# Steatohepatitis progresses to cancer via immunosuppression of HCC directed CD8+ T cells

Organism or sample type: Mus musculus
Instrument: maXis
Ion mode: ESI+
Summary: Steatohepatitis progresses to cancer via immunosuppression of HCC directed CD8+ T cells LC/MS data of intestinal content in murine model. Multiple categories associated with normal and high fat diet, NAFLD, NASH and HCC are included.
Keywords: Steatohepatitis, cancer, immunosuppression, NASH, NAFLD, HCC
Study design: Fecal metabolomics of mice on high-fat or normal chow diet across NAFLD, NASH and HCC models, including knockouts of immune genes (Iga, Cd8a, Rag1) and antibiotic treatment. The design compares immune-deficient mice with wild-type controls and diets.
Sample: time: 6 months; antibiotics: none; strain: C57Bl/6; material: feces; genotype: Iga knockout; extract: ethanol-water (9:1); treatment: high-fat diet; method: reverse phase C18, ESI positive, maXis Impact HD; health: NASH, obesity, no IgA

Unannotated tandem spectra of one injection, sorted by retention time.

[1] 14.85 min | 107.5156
80.9295 : 222, 82.9785 : 321
84.0118 : 395, 85.0487 : 308
86.0061 : 999, 87.0033 : 567
93.0175 : 247, 95.0104 : 247
97.0051 : 358, 102.0232 : 641

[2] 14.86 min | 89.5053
76.9986 : 17, 77.9962 : 122
82.9932 : 16, 86.0044 : 103
87.0025 : 999, 87.0606 : 12

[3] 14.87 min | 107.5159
75.0064 : 173, 76.9993 : 173
86.0049 : 413, 88.9494 : 106
93.0189 : 999, 95.0099 : 463
96.0068 : 296, 97.9487 : 95
98.0229 : 179, 102.9522 : 67
105.0141 : 179

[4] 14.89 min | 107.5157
74.9420 : 107, 77.9957 : 116
84.0136 : 175, 86.0052 : 726
87.0025 : 148, 89.9369 : 81
93.0183 : 340, 95.0094 : 999
97.9892 : 90, 99.9476 : 121
102.0248 : 188, 105.9324 : 121

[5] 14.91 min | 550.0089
95.0083 : 23, 115.9578 : 155
116.9596 : 16, 133.9686 : 190
151.9793 : 33, 175.9852 : 19
184.9421 : 21, 185.9490 : 22
232.9158 : 16, 234.9157 : 20
247.9319 : 25, 319.9368 : 27
341.9363 : 27, 342.9190 : 30
451.9693 : 16, 473.9405 : 19
474.2854 : 16, 484.6523 : 20
485.1465 : 16, 503.2792 : 17
517.9996 : 25, 526.0035 : 84
526.5026 : 77, 526.9933 : 999
527.4919 : 253, 527.9940 : 141
528.5006 : 58, 528.9881 : 53
531.7214 : 19, 537.0038 : 95
537.5024 : 22, 538.4933 : 50
539.0187 : 33, 539.5022 : 27
540.4912 : 23, 545.9636 : 22

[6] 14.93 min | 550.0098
74.9272 : 21, 95.0106 : 17
113.9591 : 19, 115.9591 : 218
133.9688 : 116, 235.9742 : 13
245.9314 : 16, 246.9202 : 14
247.9330 : 58, 250.9143 : 17
252.9911 : 16, 259.9399 : 16
319.9305 : 21, 321.9301 : 25
373.7432 : 13, 433.9421 : 18
453.9530 : 43, 470.9876 : 21
483.7008 : 15, 489.4959 : 14
510.2929 : 14, 517.9840 : 34
525.9967 : 55, 526.4563 : 20
526.5012 : 28, 526.9927 : 999
527.4927 : 230, 527.7263 : 17
527.9948 : 64, 528.9889 : 15
536.9944 : 61, 537.9859 : 28
538.4991 : 97, 538.9972 : 32
540.5020 : 22, 543.0087 : 18

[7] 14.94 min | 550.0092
74.9298 : 17, 113.9623 : 34
115.9587 : 222, 129.9445 : 21
131.9733 : 29, 133.9684 : 201
184.9535 : 40, 185.9542 : 30
229.9233 : 34, 247.9310 : 27
248.9156 : 33, 250.9097 : 40
256.9671 : 22, 299.9255 : 26
320.9217 : 20, 321.9253 : 43
340.9844 : 18, 385.4574 : 18
390.7847 : 20, 406.7956 : 25
431.9526 : 18, 433.9373 : 22
453.9556 : 21, 456.8181 : 18
470.9899 : 36, 526.0063 : 52
526.4977 : 62, 526.9926 : 999
527.4196 : 18, 527.4943 : 261
527.9913 : 65, 537.0031 : 31
538.5068 : 121, 539.4986 : 20
540.5055 : 31, 545.9683 : 20

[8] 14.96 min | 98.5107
76.9995 : 27, 77.9967 : 89
82.9950 : 22, 86.0051 : 66
87.0024 : 999, 88.0033 : 37
90.9460 : 30, 95.0070 : 12
96.0082 : 471, 97.0075 : 38

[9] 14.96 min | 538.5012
150.9665 : 66, 170.9747 : 66
200.8499 : 68, 289.1013 : 66
294.0866 : 59, 336.8016 : 68
348.1903 : 64, 376.7973 : 75
386.4338 : 88, 393.8211 : 68
394.8231 : 79, 435.2881 : 101
436.7706 : 86, 438.2319 : 125
482.4361 : 70, 483.1369 : 68
483.2403 : 59, 487.7055 : 68
488.7259 : 90, 496.0769 : 70
497.0105 : 86, 497.1157 : 62
497.2421 : 68, 498.4921 : 260
498.9895 : 95, 507.4421 : 64
507.4943 : 205, 508.0012 : 92
510.0020 : 999, 510.1988 : 73
510.5062 : 213, 510.9987 : 64
514.0873 : 81, 519.0104 : 619
519.2343 : 68, 521.3441 : 73

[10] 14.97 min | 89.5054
74.9359 : 16, 77.9360 : 17
77.9965 : 127, 79.0161 : 36
81.9220 : 12, 82.9955 : 28
86.0046 : 90, 86.8746 : 17
86.9633 : 18, 87.0024 : 999

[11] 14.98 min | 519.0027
171.0781 : 151, 182.9928 : 105
208.0597 : 105, 239.0355 : 130
255.9075 : 109, 295.9618 : 105
296.8928 : 143, 320.6801 : 113
331.1665 : 105, 336.1726 : 118
369.8415 : 147, 387.4749 : 139
419.3929 : 122, 433.9263 : 109
453.9554 : 189, 459.3166 : 130
471.0312 : 109, 474.9301 : 134
478.9913 : 113, 481.8497 : 172
482.7376 : 143, 484.5089 : 130
484.7262 : 180, 496.1449 : 109
498.4953 : 508, 498.9958 : 269
501.5106 : 147, 501.5919 : 113
501.6591 : 113, 507.4956 : 999
507.9938 : 264, 508.5016 : 113
510.0099 : 953, 511.0088 : 134
513.6500 : 109, 519.0082 : 680

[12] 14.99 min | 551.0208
74.9297 : 65, 92.9437 : 22
115.9589 : 149, 131.9748 : 27
133.9693 : 166, 151.9807 : 27
154.9953 : 25, 175.9853 : 31
202.9616 : 27, 229.9223 : 23
245.9368 : 74, 246.9192 : 52
247.9308 : 102, 248.9191 : 27
250.9096 : 21, 299.9277 : 31
320.9215 : 30, 321.9270 : 49
339.9362 : 21, 411.9442 : 22
451.9449 : 33, 454.9407 : 21
470.9897 : 73, 472.9752 : 25
515.4885 : 41, 517.9863 : 45
518.4913 : 23, 519.0068 : 34
526.4904 : 23, 526.9930 : 999
527.4904 : 240, 527.9948 : 147
528.4891 : 47, 536.9989 : 118
537.9990 : 38, 538.5056 : 57

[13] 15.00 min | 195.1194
74.9295 : 99, 84.9574 : 73
90.9277 : 68, 90.9447 : 206
93.9391 : 68, 100.9390 : 201
107.0494 : 116, 107.9580 : 109
108.9594 : 82, 113.9395 : 75
116.9608 : 68, 126.9964 : 78
127.9947 : 92, 132.9574 : 257
135.0423 : 97, 136.0520 : 99
142.9516 : 121, 146.9486 : 75
148.9917 : 119, 150.9349 : 68
150.9677 : 386, 151.9517 : 116
151.9640 : 112, 152.9621 : 121
153.9457 : 82, 154.9760 : 82
154.9974 : 78, 155.9733 : 948
164.9854 : 383, 168.9788 : 192
169.9592 : 162, 173.9834 : 999
175.9860 : 68, 182.0366 : 85
187.9729 : 78, 192.9836 : 114
